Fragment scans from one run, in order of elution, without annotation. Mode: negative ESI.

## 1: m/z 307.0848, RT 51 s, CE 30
{60.9605, 37}; {145.0315, 55}; {217.0527, 100}; {307.0828, 42}

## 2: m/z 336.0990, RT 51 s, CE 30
{57.8922, 100}; {74.9655, 89}; {110.1129, 91}; {242.1358, 96}; {247.0614, 89}

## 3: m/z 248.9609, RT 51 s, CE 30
{58.9717, 2}; {112.9859, 100}; {126.9053, 27}

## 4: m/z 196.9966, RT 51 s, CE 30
{86.0074, 8}; {87.0036, 100}; {196.9968, 2}

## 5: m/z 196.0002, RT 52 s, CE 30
{86.0073, 53}; {87.0037, 100}; {196.0001, 2}

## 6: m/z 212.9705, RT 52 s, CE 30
{86.0073, 12}; {87.0037, 100}

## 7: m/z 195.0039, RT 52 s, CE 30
{86.0073, 100}; {87.0037, 52}

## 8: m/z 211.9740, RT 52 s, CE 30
{66.1503, 1}; {86.0074, 48}; {87.0037, 100}; {88.8183, 1}

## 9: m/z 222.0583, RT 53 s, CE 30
{50.7934, 89}; {56.9256, 98}; {73.8718, 93}; {101.7268, 89}; {128.2533, 82}; {132.2978, 84}; {140.7879, 100}

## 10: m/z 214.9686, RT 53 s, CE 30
{59.0141, 5}; {69.0736, 1}; {71.0143, 3}; {86.0073, 9}; {87.0037, 100}; {89.0249, 8}; {108.0063, 1}; {153.1281, 2}

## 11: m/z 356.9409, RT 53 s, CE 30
{81.6101, 11}; {111.7631, 11}; {112.9861, 100}; {159.5296, 10}; {288.8397, 10}

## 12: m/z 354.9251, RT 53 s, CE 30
{112.9856, 18}; {114.4089, 9}; {218.9502, 100}

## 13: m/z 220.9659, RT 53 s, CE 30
{53.1128, 32}; {112.9860, 100}

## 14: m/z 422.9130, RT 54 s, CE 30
{112.9860, 11}; {218.9225, 4}; {218.9282, 1}; {218.9503, 100}; {286.9377, 18}

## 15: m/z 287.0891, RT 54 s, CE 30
{105.0310, 13}; {112.9857, 100}; {218.9512, 36}; {241.0817, 24}

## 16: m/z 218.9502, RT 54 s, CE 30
{85.8867, 15}; {112.9859, 100}

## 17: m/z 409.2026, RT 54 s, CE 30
{66.3771, 12}; {240.3130, 10}; {273.0779, 27}; {279.3842, 10}; {409.2029, 100}

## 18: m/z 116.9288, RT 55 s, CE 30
{56.0480, 3}; {73.0299, 6}; {99.9262, 4}; {116.9289, 100}

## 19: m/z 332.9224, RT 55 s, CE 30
{67.2049, 48}; {67.7943, 45}; {69.0830, 46}; {94.7269, 49}; {112.9861, 100}

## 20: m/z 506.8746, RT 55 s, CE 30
{97.7792, 24}; {112.5869, 22}; {140.5187, 23}; {160.3506, 26}; {218.9512, 100}; {233.6769, 23}; {263.5541, 28}; {358.5775, 24}

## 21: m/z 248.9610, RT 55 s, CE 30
{95.7666, 2}; {96.4592, 2}; {112.9859, 100}; {147.6823, 1}; {202.4898, 2}; {212.1317, 1}

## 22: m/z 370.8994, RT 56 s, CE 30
{54.3755, 7}; {66.8638, 6}; {94.7098, 7}; {112.9858, 33}; {118.0113, 6}; {173.6596, 7}; {191.3281, 6}; {217.3634, 7}; {218.9503, 100}; {235.5719, 7}

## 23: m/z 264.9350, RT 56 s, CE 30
{132.8308, 81}; {148.9929, 100}; {168.1418, 94}; {226.9522, 89}

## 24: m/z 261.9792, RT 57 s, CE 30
{60.0447, 67}; {92.7141, 67}; {115.7394, 65}; {118.4757, 69}; {121.5837, 72}; {133.4097, 74}; {152.9784, 78}; {256.8425, 100}

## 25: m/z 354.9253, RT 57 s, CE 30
{56.9797, 13}; {64.2698, 15}; {81.8006, 13}; {110.1645, 12}; {112.9861, 39}; {218.9507, 100}; {234.3766, 13}

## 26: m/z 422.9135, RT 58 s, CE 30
{67.6438, 25}; {103.5014, 27}; {114.8023, 25}; {218.9512, 100}; {347.6328, 22}

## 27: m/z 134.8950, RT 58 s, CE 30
{47.0642, 8}; {57.8921, 8}; {103.1354, 7}; {134.8951, 100}

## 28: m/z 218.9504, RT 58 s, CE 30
{67.3927, 32}; {70.0662, 36}; {92.0777, 31}; {112.9860, 100}

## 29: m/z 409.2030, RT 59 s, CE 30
{249.3235, 36}; {254.7545, 41}; {256.9276, 49}; {409.2053, 100}

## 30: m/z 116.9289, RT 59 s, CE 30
{40.0595, 3}; {41.6806, 3}; {73.0299, 4}; {74.6628, 3}; {80.1643, 3}; {85.7251, 3}; {90.7467, 3}; {116.9290, 100}

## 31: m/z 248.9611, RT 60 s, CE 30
{81.3754, 10}; {91.0876, 10}; {98.5851, 10}; {112.9859, 100}; {194.7580, 9}

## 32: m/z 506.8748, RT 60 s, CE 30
{109.1051, 57}; {166.0507, 50}; {218.9515, 67}; {286.9394, 100}; {377.4613, 58}

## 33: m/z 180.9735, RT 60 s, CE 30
{48.9683, 85}; {108.4086, 100}

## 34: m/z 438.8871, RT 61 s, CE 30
{54.8973, 8}; {112.9863, 16}; {218.9508, 100}; {286.9397, 14}; {428.8062, 10}

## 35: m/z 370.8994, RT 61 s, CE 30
{56.8925, 38}; {60.2793, 37}; {65.3119, 41}; {117.6829, 41}; {163.2824, 47}; {200.3812, 39}; {218.9510, 100}; {331.3221, 37}

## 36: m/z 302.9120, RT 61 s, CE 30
{87.8803, 59}; {112.9864, 100}; {125.0769, 58}; {181.2240, 59}; {211.9600, 58}; {213.0285, 64}; {270.9332, 61}

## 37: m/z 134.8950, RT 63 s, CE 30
{65.0676, 6}; {103.9244, 5}; {134.8951, 100}

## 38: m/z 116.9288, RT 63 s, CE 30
{73.0298, 2}; {99.9264, 2}; {116.9289, 100}

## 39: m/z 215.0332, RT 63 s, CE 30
{96.9358, 100}

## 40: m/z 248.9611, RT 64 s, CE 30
{61.0909, 73}; {112.9863, 100}

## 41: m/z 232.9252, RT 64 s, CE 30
{52.4286, 34}; {69.1830, 34}; {113.0298, 47}; {122.3249, 40}; {232.9259, 100}

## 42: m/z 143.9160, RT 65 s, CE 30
{43.6014, 21}; {48.1913, 20}; {64.7780, 18}; {95.3990, 22}; {99.9263, 100}; {112.7091, 19}

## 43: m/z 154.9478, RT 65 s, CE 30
{41.8705, 29}; {42.9082, 25}; {63.4890, 29}; {80.2014, 33}; {111.0207, 44}; {154.9482, 100}

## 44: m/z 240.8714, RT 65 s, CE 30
{173.0472, 40}; {184.1607, 24}; {186.0941, 28}; {240.8716, 100}

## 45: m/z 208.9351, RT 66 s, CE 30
{51.4052, 91}; {68.0724, 90}; {100.2769, 100}; {101.7761, 84}; {104.5313, 84}; {106.2458, 88}; {181.8946, 93}; {185.5743, 99}

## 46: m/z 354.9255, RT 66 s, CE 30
{123.0258, 28}; {195.1636, 23}; {218.9511, 100}; {338.2881, 28}

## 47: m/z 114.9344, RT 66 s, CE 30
{71.0143, 18}; {114.9346, 100}

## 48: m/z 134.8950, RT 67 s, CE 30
{107.0371, 9}; {134.8951, 100}

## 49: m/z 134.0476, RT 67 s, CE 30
{107.0367, 3}; {134.0476, 100}

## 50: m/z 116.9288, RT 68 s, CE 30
{47.9533, 1}; {73.0297, 2}; {99.9260, 2}; {116.9289, 100}

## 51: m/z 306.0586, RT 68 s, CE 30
{61.9886, 100}; {96.4979, 22}; {114.7150, 21}; {138.7202, 20}

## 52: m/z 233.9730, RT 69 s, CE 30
{206.8543, 8}; {211.2008, 8}; {215.9635, 22}; {233.9731, 100}

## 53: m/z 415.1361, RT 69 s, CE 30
{58.9229, 68}; {65.5573, 71}; {70.5137, 75}; {92.8261, 75}; {141.3631, 86}; {173.0456, 100}; {323.3893, 85}

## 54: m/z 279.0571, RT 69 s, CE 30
{147.9066, 82}; {188.8183, 66}; {200.0586, 94}; {243.0645, 100}; {254.9210, 73}

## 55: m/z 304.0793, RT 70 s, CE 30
{52.4914, 89}; {57.4651, 100}; {57.4843, 100}; {68.8208, 82}; {124.2853, 89}; {162.5222, 96}; {192.4260, 94}

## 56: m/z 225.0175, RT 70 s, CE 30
{59.0143, 97}; {144.1900, 100}; {195.8029, 85}; {200.9929, 88}; {203.9642, 95}

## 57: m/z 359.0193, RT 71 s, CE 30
{99.7277, 91}; {100.8734, 100}; {107.0640, 80}; {321.5926, 92}; {332.9268, 91}

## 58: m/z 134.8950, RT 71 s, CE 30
{59.7001, 5}; {100.3822, 5}; {134.8952, 100}

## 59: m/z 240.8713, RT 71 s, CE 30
{53.0153, 12}; {88.0864, 12}; {138.0426, 12}; {160.1142, 12}; {173.0463, 17}; {208.7599, 12}; {240.8707, 100}

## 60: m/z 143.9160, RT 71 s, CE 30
{41.2734, 14}; {63.4742, 13}; {67.5695, 13}; {72.0318, 12}; {99.9260, 100}; {104.1596, 15}; {105.4286, 13}; {133.4765, 13}

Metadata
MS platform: Thermo Orbitrap Exploris 120
This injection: material: sterilized milk culture; strain: isolate CR2; group: thermophile; treatment: thermophilic isolate inoculated, 55 C for 48 hours; method: negative ion mode; chromatography: Reversed phase; ACQUITY UPLC HSS T3 (150 x 2.1mm,1.8um)
Title: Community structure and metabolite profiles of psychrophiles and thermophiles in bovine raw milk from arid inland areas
